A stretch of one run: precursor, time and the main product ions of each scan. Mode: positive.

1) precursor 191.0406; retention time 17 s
mz: [62.9822, 80.9481, 82.9451, 83.0217, 132.9876, 133.0652, 134.0192, 135.0032, 173.0301, 174.0142, 174.0336, 191.0407]
intensity: [6, 8, 1, 1, 3, 1, 6, 8, 20, 2, 1, 100]

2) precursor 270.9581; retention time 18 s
mz: [80.9481, 82.9451, 90.9767, 96.9219, 104.9925, 116.9925, 135.0032, 136.0065, 165.0137, 203.0531, 212.9997, 214.0066, 225.0348, 234.9816]
intensity: [60, 23, 9, 19, 57, 12, 100, 5, 9, 12, 9, 13, 4, 11]

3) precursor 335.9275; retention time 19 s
mz: [62.9822, 80.9481, 82.9451, 90.9768, 114.0667, 120.0033, 132.9877, 135.0034, 150.0139, 156.9851, 162.0139, 162.0503, 164.0296, 164.9206, 164.9309, 169.0357, 169.9861, 174.0142, 191.0408, 192.9939, 214.8935, 216.8901, 220.0675, 246.0350]
intensity: [6, 55, 36, 8, 4, 4, 7, 19, 7, 5, 4, 100, 24, 25, 5, 11, 9, 12, 11, 5, 5, 7, 8, 28]

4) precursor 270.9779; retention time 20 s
mz: [80.9481, 82.9451, 135.0032, 212.9999, 234.9818]
intensity: [100, 18, 31, 15, 24]

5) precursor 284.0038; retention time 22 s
mz: [80.9481, 90.9767, 149.0188, 152.0569, 153.0606, 164.9206, 226.0452, 227.0485]
intensity: [33, 6, 9, 100, 5, 9, 50, 5]

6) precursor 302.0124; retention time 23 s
mz: [80.9480, 82.9452, 110.0715, 135.0033, 176.0661, 177.0695, 191.0409]
intensity: [23, 7, 6, 29, 100, 5, 5]

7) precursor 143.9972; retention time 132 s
mz: [72.0812, 84.9599, 100.1122, 102.9704, 114.1155, 121.9664]
intensity: [4, 100, 24, 13, 15, 4]

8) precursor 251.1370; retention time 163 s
mz: [59.0496, 191.1047, 192.1080]
intensity: [15, 100, 12]

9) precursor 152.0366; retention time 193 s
mz: [68.9825, 82.0140, 83.0148, 84.0116, 86.9929, 87.9938, 88.9905, 100.0245, 101.0253, 102.0221, 105.0036, 106.0043, 107.0011, 110.0090, 111.0097, 112.0064, 118.0353, 128.0196, 129.0201, 130.0173, 146.0302]
intensity: [7, 20, 6, 7, 17, 6, 5, 52, 15, 16, 19, 7, 7, 21, 7, 10, 8, 100, 34, 47, 11]

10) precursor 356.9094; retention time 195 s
mz: [90.9768, 109.8891, 162.9077, 168.9582, 187.0235, 220.9349, 231.1455, 288.9226, 324.9706]
intensity: [100, 4, 5, 4, 5, 69, 4, 35, 5]

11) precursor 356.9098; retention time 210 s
mz: [90.9768, 184.1492, 189.0269, 220.9348, 242.7957, 254.0175, 288.9218, 290.8711]
intensity: [100, 5, 6, 66, 5, 5, 23, 6]

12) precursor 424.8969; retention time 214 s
mz: [78.9060, 90.0794, 90.9768, 91.8907, 94.0579, 112.8393, 140.8772, 144.0730, 164.8394, 167.2067, 194.7828, 220.9351, 220.9449, 229.2633, 239.2763, 246.9975, 288.9227]
intensity: [4, 4, 100, 6, 4, 5, 4, 5, 5, 5, 5, 59, 8, 5, 5, 5, 31]

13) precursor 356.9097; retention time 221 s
mz: [90.9767, 220.9348, 288.9221]
intensity: [100, 58, 16]

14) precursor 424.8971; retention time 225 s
mz: [67.0844, 82.0651, 90.9767, 149.1651, 220.9348, 288.9223, 308.1923, 331.2020, 359.0098]
intensity: [5, 5, 100, 4, 65, 40, 5, 5, 6]

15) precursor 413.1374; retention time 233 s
mz: [80.9480, 90.9767, 91.8908, 142.9389, 220.9348, 380.3670, 400.1749]
intensity: [11, 12, 7, 100, 7, 4, 4]

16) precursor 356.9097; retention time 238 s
mz: [74.0967, 90.9767, 91.8903, 220.9348, 265.3323, 265.8810, 288.9222, 334.7170, 334.9881]
intensity: [7, 100, 6, 72, 4, 4, 34, 4, 4]

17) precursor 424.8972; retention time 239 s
mz: [59.0497, 89.0598, 90.9767, 91.8919, 183.8674, 220.9348, 288.9220, 343.7510, 373.1039]
intensity: [4, 5, 100, 7, 4, 57, 23, 5, 4]

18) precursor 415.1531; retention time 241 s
mz: [80.9480, 90.9768, 91.8910, 114.0420, 142.9388, 202.1852, 220.9346, 241.1340, 300.3358, 374.8768, 397.2340]
intensity: [9, 21, 8, 4, 100, 5, 13, 5, 5, 4, 4]

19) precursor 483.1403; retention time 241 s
mz: [58.9221, 64.9779, 80.9480, 85.0095, 90.9767, 142.9388, 160.9595, 164.9207, 255.2110]
intensity: [5, 6, 8, 6, 9, 68, 5, 100, 12]

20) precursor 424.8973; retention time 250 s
mz: [83.1014, 90.9767, 102.9548, 141.1063, 220.9346, 231.9673, 246.1458, 288.9224, 300.1726]
intensity: [4, 100, 4, 5, 62, 4, 5, 33, 5]

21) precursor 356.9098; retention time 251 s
mz: [80.9481, 90.9767, 220.9348, 288.9221]
intensity: [5, 100, 55, 21]

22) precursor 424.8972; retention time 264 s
mz: [90.9767, 220.9347, 288.9220]
intensity: [100, 43, 30]

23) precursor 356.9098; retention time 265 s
mz: [90.9768, 220.9347, 288.9221]
intensity: [100, 75, 24]

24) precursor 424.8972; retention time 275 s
mz: [59.0496, 80.9482, 90.9767, 220.9348, 288.9220]
intensity: [4, 5, 100, 76, 38]

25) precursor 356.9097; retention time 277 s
mz: [80.9481, 90.9767, 220.9347, 288.9224]
intensity: [6, 100, 69, 26]

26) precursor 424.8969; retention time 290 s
mz: [59.0496, 80.9482, 82.9451, 89.0598, 90.9767, 91.8914, 173.1815, 210.2001, 220.9347, 236.1604, 288.9219]
intensity: [6, 6, 4, 4, 100, 4, 4, 4, 60, 4, 31]

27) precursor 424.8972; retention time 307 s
mz: [80.9480, 90.9767, 91.8919, 158.9646, 195.1227, 220.9350, 288.9220]
intensity: [8, 100, 8, 5, 4, 53, 38]

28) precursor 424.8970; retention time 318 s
mz: [90.9767, 91.8918, 220.9348, 226.0259, 288.9221, 289.9257]
intensity: [100, 4, 59, 4, 35, 4]

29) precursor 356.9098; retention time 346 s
mz: [90.9768, 91.8901, 220.9348, 283.1463, 288.9222]
intensity: [100, 5, 53, 4, 23]

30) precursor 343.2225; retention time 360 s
mz: [79.0207, 80.9483, 90.9769, 105.0338, 163.0759, 178.8813, 202.8506, 209.9389, 303.2415, 343.2224]
intensity: [4, 17, 15, 9, 13, 4, 4, 4, 6, 100]

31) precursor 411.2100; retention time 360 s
mz: [64.9778, 80.9481, 81.8698, 90.9767, 91.8916, 105.0411, 110.1347, 139.0134, 168.1148, 216.9234, 295.7648, 343.2222, 344.2251, 345.2370, 371.1640]
intensity: [4, 15, 4, 13, 5, 4, 4, 4, 4, 8, 5, 100, 22, 5, 7]

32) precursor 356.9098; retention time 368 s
mz: [80.9479, 82.9451, 90.9767, 91.8912, 220.9348, 288.9220, 304.9430]
intensity: [5, 4, 100, 13, 48, 22, 4]

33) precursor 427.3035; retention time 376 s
mz: [52.9936, 57.0618, 80.9481, 83.8862, 90.9767, 95.8539, 245.3019, 249.8638, 276.6967, 335.1500, 427.3034]
intensity: [2, 2, 4, 2, 14, 2, 3, 3, 2, 3, 100]

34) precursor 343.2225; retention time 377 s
mz: [57.9992, 62.9822, 64.0269, 80.9480, 90.9767, 96.9678, 104.0642, 105.0338, 140.0681, 161.1620, 163.0756, 178.1862, 277.3239, 277.7979, 307.2631, 308.2672, 343.2223]
intensity: [4, 8, 5, 32, 39, 5, 5, 10, 6, 5, 11, 6, 6, 6, 8, 9, 100]

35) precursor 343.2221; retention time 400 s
mz: [57.9413, 61.9058, 62.9822, 80.9481, 80.9536, 82.9451, 90.9768, 91.8909, 105.0338, 307.6770, 343.2225]
intensity: [3, 3, 7, 13, 3, 4, 13, 7, 3, 3, 100]

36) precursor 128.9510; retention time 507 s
mz: [77.9990, 86.0065, 87.0042, 88.9527, 96.0094, 111.9685, 113.9639]
intensity: [18, 8, 100, 7, 8, 4, 59]

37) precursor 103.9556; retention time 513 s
mz: [58.0657, 60.0449, 60.0561, 60.9582, 62.9295, 64.9277, 75.1001, 81.0146, 84.9600]
intensity: [44, 4, 11, 14, 100, 7, 7, 9, 5]

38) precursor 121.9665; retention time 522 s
mz: [56.9653, 62.9295, 70.0129, 79.0181, 82.0139, 88.0233, 95.0607, 100.0244, 103.9558, 121.9665]
intensity: [29, 30, 24, 100, 5, 40, 4, 14, 8, 44]

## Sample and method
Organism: Homo sapiens
Mass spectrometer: Q Exactive
Material: serum
Title: U19 T1000 Serum Untargeted Metabolomics
Keywords: metabolomics, serum, untargeted metabolomics
